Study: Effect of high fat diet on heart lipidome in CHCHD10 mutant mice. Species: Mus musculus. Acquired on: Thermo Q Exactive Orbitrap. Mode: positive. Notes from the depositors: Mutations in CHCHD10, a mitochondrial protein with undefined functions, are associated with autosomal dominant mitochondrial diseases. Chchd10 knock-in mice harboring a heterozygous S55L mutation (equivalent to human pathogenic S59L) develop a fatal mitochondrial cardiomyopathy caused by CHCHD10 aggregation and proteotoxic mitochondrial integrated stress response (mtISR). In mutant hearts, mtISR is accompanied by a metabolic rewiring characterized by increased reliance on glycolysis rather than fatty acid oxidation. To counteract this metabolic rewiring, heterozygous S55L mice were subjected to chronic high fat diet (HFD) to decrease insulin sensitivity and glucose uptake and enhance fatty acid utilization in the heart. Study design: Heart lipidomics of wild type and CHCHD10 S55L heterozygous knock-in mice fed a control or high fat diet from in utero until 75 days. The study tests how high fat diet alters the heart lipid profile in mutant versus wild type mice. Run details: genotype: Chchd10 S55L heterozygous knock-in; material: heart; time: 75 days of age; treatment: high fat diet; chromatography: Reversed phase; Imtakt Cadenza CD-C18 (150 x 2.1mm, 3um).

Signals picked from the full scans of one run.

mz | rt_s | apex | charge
431.3841 | 525 | 8.4e5 | 1
628.1947 | 525 | 6.4e5 | 1
430.3639 | 525 | 3.7e5 | 1
582.4364 | 526 | 5.3e5 | 1
424.2821 | 526 | 4.5e5 | 1
518.4053 | 527 | 4.0e6 | 1
539.3342 | 527 | 1.0e6 | 1
483.3679 | 527 | 9.3e5 | 1
313.2735 | 527 | 9.3e5 | 1
814.5585 | 527 | 9.0e5 | 1
394.2164 | 527 | 4.6e5 | 1
838.5580 | 527 | 3.7e5 | 1
508.4362 | 527 | 3.6e5 | 1
495.3656 | 529 | 1.7e6 | 1
816.5738 | 529 | 8.5e5 | 1
490.4102 | 529 | 8.4e5 | 1
455.3729 | 529 | 7.6e5 | 1
546.4372 | 529 | 7.2e5 | 1
339.2892 | 529 | 4.2e5 | 1
565.3494 | 529 | 4.0e5 | -
511.3399 | 529 | 3.7e5 | 1
516.4262 | 529 | 3.7e5 | -
509.3838 | 529 | 3.6e5 | 1
830.5536 | 530 | 7.3e5 | 1
517.3673 | 530 | 5.3e5 | 1
387.3036 | 530 | 3.7e5 | 1
788.5433 | 531 | 2.9e6 | 1
539.3496 | 531 | 5.3e5 | 1
810.5253 | 531 | 4.8e5 | 1
594.4130 | 532 | 4.7e5 | 1
549.3762 | 535 | 2.1e6 | 1
544.4210 | 535 | 1.7e6 | 1
572.4523 | 536 | 5.2e5 | 1
718.5019 | 536 | 4.1e5 | 1
565.3663 | 537 | 1.0e6 | 1
543.3831 | 537 | 7.5e5 | 1
521.3816 | 537 | 6.9e5 | 1
413.3198 | 537 | 4.5e5 | 1
858.5854 | 547 | 6.0e5 | 1
552.4028 | 550 | 2.5e6 | 1
788.5437 | 550 | 2.2e6 | 1
925.5205 | 552 | 4.6e5 | 1
493.3503 | 555 | 3.7e5 | 1
488.3949 | 555 | 3.2e5 | 1
511.2831 | 558 | 5.6e5 | 1
552.3099 | 558 | 5.5e5 | 1
698.5423 | 563 | 4.1e5 | 1
856.5699 | 566 | 5.5e5 | 1
328.3209 | 571 | 2.8e6 | 1
569.4354 | 571 | 6.7e5 | 1
368.4251 | 572 | 1.2e6 | 1
688.4993 | 575 | 4.1e5 | -
342.3730 | 576 | 5.9e5 | 1
654.5153 | 577 | 5.0e5 | 1
660.5048 | 577 | 4.5e5 | 1
665.4602 | 577 | 3.4e5 | 1
665.4961 | 579 | 5.7e5 | 1
660.5408 | 579 | 3.1e5 | 1
507.3658 | 583 | 1.6e6 | 1
502.4103 | 583 | 1.3e6 | 1
530.4423 | 583 | 5.0e5 | 1
523.3399 | 584 | 6.0e5 | 1
467.3731 | 584 | 3.6e5 | 1
925.5200 | 588 | 3.6e5 | 1
691.5116 | 589 | 8.2e5 | 1
686.5562 | 589 | 5.2e5 | 1
549.3555 | 589 | 5.0e5 | 1
622.4442 | 589 | 4.4e5 | 1
528.4261 | 591 | 1.1e6 | 1
610.4888 | 591 | 4.3e5 | 1
533.3814 | 592 | 1.3e6 | 1
556.4580 | 592 | 4.8e5 | 1
663.4806 | 592 | 3.3e5 | 1
566.4628 | 606 | 3.3e5 | 1
310.3102 | 608 | 1.3e6 | 1
689.4964 | 608 | 6.1e5 | 1
684.5404 | 608 | 5.4e5 | 1
658.4888 | 608 | 4.0e5 | 1
856.5705 | 611 | 3.6e5 | 1
538.4231 | 612 | 5.9e5 | 1
820.5479 | 612 | 5.4e5 | 1
788.5432 | 613 | 3.8e5 | 1
510.4517 | 617 | 5.5e5 | 1
484.4357 | 620 | 1.0e6 | 1
822.5628 | 620 | 6.6e5 | 1
702.2130 | 620 | 5.0e5 | 1
756.5536 | 620 | 4.2e5 | 1
774.5634 | 622 | 2.6e6 | 1
800.5789 | 622 | 1.0e6 | 1
796.5462 | 622 | 8.0e5 | 1
838.5580 | 622 | 3.4e5 | 1
818.5892 | 625 | 3.4e6 | 1
840.5717 | 625 | 8.5e5 | 1
666.5296 | 625 | 6.1e5 | 1
367.3356 | 627 | 7.3e5 | 1
672.5048 | 628 | 1.9e6 | 1
644.5094 | 628 | 1.0e6 | 1
671.4853 | 628 | 4.6e5 | -
677.4594 | 629 | 8.8e5 | 1
494.3602 | 629 | 5.5e5 | 1
